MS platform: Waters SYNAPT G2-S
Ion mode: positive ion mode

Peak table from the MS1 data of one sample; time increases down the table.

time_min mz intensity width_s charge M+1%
11.96 744.4904 1.4e3 29 - -
11.96 825.5276 1.4e3 17 - -
11.96 760.4812 1.3e3 57 1 75
11.96 742.5861 1.2e3 57 - -
11.96 776.5040 1.2e3 49 - -
11.96 171.1497 1.2e3 107 - -
11.96 692.4439 1.0e3 32 - -
11.96 792.5225 7.5e2 17 - -
12.02 781.4910 1.5e3 20 - -
12.02 721.4656 1.3e3 29 - -
12.02 799.5037 1.0e3 29 - -
12.02 706.4606 9.1e2 29 - -
12.02 764.4964 9.1e2 24 - -
12.02 742.9656 7.9e2 29 - -
12.08 774.5098 1.3e3 50 - -
12.08 749.4916 1.2e3 40 - -
12.08 733.4786 1.1e3 40 - -
12.08 730.4576 9.5e2 29 - -
12.08 734.4754 8.7e2 37 - -
12.16 844.5539 1.2e3 33 - -
12.16 845.5513 1.2e3 29 - -
12.16 822.5296 1.2e3 62 - -
12.16 742.4738 1.0e3 40 - -
12.16 747.5752 9.1e2 42 - -
12.16 789.6102 8.3e2 37 - -
12.22 125.0826 1.4e3 91 - -
12.22 787.5967 1.4e3 29 - -
12.22 681.4401 1.1e3 29 - -
12.30 740.4750 1.2e3 70 - -
12.30 762.4950 1.1e3 45 - -
12.30 790.5142 1.1e3 32 - -
12.49 741.4745 1.3e3 54 - -
12.49 795.5657 1.3e3 29 1 71
12.49 817.5283 1.2e3 37 - -
12.49 814.5355 1.2e3 69 - -
12.49 768.4942 1.2e3 40 - -
12.49 759.4977 9.5e2 33 - -
12.49 361.1465 8.0e2 44 - -
12.55 792.5460 1.2e3 40 - -
12.55 723.4991 9.0e2 32 - -
12.55 375.2137 8.4e2 57 - -
12.55 835.5930 5.7e2 29 - -
12.63 722.4661 1.1e3 22 - -
12.63 811.6674 9.1e2 29 - -
12.63 783.8254 5.7e2 40 - -
12.69 730.5369 1.3e3 20 - -
12.69 796.5087 1.3e3 49 - -
12.69 793.5544 9.7e2 45 - -
12.69 835.6663 9.6e2 37 1 80
12.77 771.4950 8.1e2 22 - -
12.77 792.5574 7.7e2 29 - -
12.77 841.5526 6.3e2 20 - -
12.91 786.4538 9.2e2 33 - -
12.91 747.4898 8.4e2 25 - -
12.91 645.4845 7.6e2 20 - -
12.97 815.5389 7.3e2 29 - -
13.03 749.5072 1.1e3 40 - -
13.03 125.1077 9.7e2 77 - -
13.03 808.0862 8.3e2 24 - -
13.66 154.9905 6.5e2 20 - -
13.66 273.8568 5.4e2 48 - -
13.74 243.8850 5.6e2 33 - -
13.74 217.8883 3.3e2 45 - -
13.74 104.0094 3.3e2 28 - -
13.74 158.0037 2.7e2 36 - -
13.79 173.8705 7.8e2 41 - -
13.79 196.8866 6.7e2 23 - -
13.79 197.9176 5.5e2 36 - -
13.79 347.8174 5.2e2 48 - -
13.79 229.8602 4.5e2 28 - -
13.79 201.8641 4.0e2 48 - -
13.79 102.4562 2.7e2 28 - -
13.79 146.9524 2.2e2 17 - -
13.87 102.0133 8.6e2 48 - -
13.87 136.4634 7.6e2 28 - -
13.87 145.9301 6.2e2 48 - -
13.87 365.1082 4.2e2 36 - -
13.87 215.8646 4.2e2 44 - -
13.87 329.8089 3.9e2 56 - -
13.87 187.9082 3.4e2 23 - -
13.87 231.9598 3.3e2 48 - -
13.87 169.9559 3.0e2 32 - -
13.87 410.7687 3.0e2 51 - -
13.87 333.8244 2.4e2 28 - -
13.87 221.9108 2.0e2 36 - -
13.93 135.9925 1.5e3 56 - -
13.93 124.9563 1.5e3 56 - -
13.93 201.8876 1.3e3 64 - -
13.93 408.7846 8.1e2 28 - -
13.93 149.9552 7.7e2 28 - -
13.93 206.9489 5.7e2 68 - -
13.93 104.9580 5.3e2 32 - -
13.93 363.7894 5.3e2 45 - -
13.93 151.9461 5.2e2 41 - -
13.93 185.8939 5.1e2 33 - -
13.93 185.9238 5.0e2 28 - -
13.93 409.7611 4.7e2 48 - -
13.93 226.3947 4.6e2 44 - -
13.93 225.8563 3.6e2 23 - -
13.93 248.8591 2.8e2 40 - -
13.93 219.8611 2.7e2 25 - -
13.99 412.7634 1.3e3 40 - -
13.99 171.4199 7.7e2 20 - -
13.99 110.9606 7.5e2 33 - -
13.99 240.3917 7.4e2 36 - -
13.99 210.9407 6.5e2 28 - -
13.99 168.9174 6.2e2 28 - -
13.99 392.8172 5.6e2 41 - -
13.99 174.8771 5.2e2 28 - -
13.99 280.8679 4.8e2 16 - -
13.99 193.1302 4.6e2 41 - -
13.99 323.8317 4.6e2 40 - -
13.99 187.4070 4.5e2 16 - -
13.99 259.8921 4.5e2 36 - -
13.99 193.9389 4.4e2 28 - -
13.99 235.8696 3.8e2 44 - -
13.99 489.7353 3.4e2 28 - -
13.99 192.9222 2.7e2 23 - -
13.99 293.8388 1.9e2 31 - -
14.07 303.8837 1.3e3 51 - -
14.07 392.8123 7.3e2 32 - -
14.07 260.8613 6.8e2 33 - -
14.07 149.9577 6.4e2 28 - -
14.07 336.8054 6.1e2 16 - -
14.07 196.4109 5.5e2 48 - -
14.07 189.9462 4.6e2 43 - -
14.07 210.4061 3.4e2 48 - -
14.07 240.8866 3.3e2 32 - -
14.07 368.8314 3.2e2 28 - -
14.07 404.7776 2.6e2 25 - -
14.07 365.8319 2.6e2 44 - -
14.07 140.9722 2.3e2 43 - -
14.07 395.7634 2.0e2 33 - -
14.13 172.8626 1.2e3 36 - -
14.13 453.7853 9.5e2 44 - -
14.13 278.3428 7.6e2 28 - -
14.13 234.9420 6.0e2 60 - -
14.13 251.8972 5.7e2 35 - -
14.13 239.3529 5.3e2 20 - -
14.13 209.9491 3.5e2 44 - -
14.13 232.8680 3.3e2 20 - -
14.13 135.9451 2.0e2 44 - -
14.20 197.9083 8.7e2 33 - -
14.20 379.7851 4.0e2 53 - -
14.20 307.9416 3.2e2 36 - -
14.26 207.9846 3.9e2 48 - -
14.26 280.8639 3.2e2 36 - -
14.26 190.8722 3.1e2 48 - -
14.26 201.4029 3.0e2 20 - -
14.34 375.8143 3.4e2 28 - -
14.34 153.9192 3.2e2 28 - -
14.34 329.8472 3.0e2 48 - -
14.34 328.3038 2.7e2 35 - -
14.34 214.9231 2.5e2 48 - -
14.40 313.8810 3.2e2 25 - -
14.40 187.4042 2.1e2 36 - -
14.46 243.9006 3.7e2 36 - -
14.46 259.9098 3.0e2 28 - -
14.46 231.8887 2.8e2 48 - -
14.46 309.8605 2.7e2 48 - -
14.46 408.8482 2.2e2 33 - -
14.53 210.9304 4.1e2 43 - -
14.53 187.1251 3.6e2 56 - -
14.53 224.9093 2.9e2 15 - -
14.53 159.9629 2.3e2 28 - -
14.59 446.8030 2.3e2 31 - -
14.59 271.9109 2.3e2 25 - -
14.67 386.8362 2.5e2 40 - -
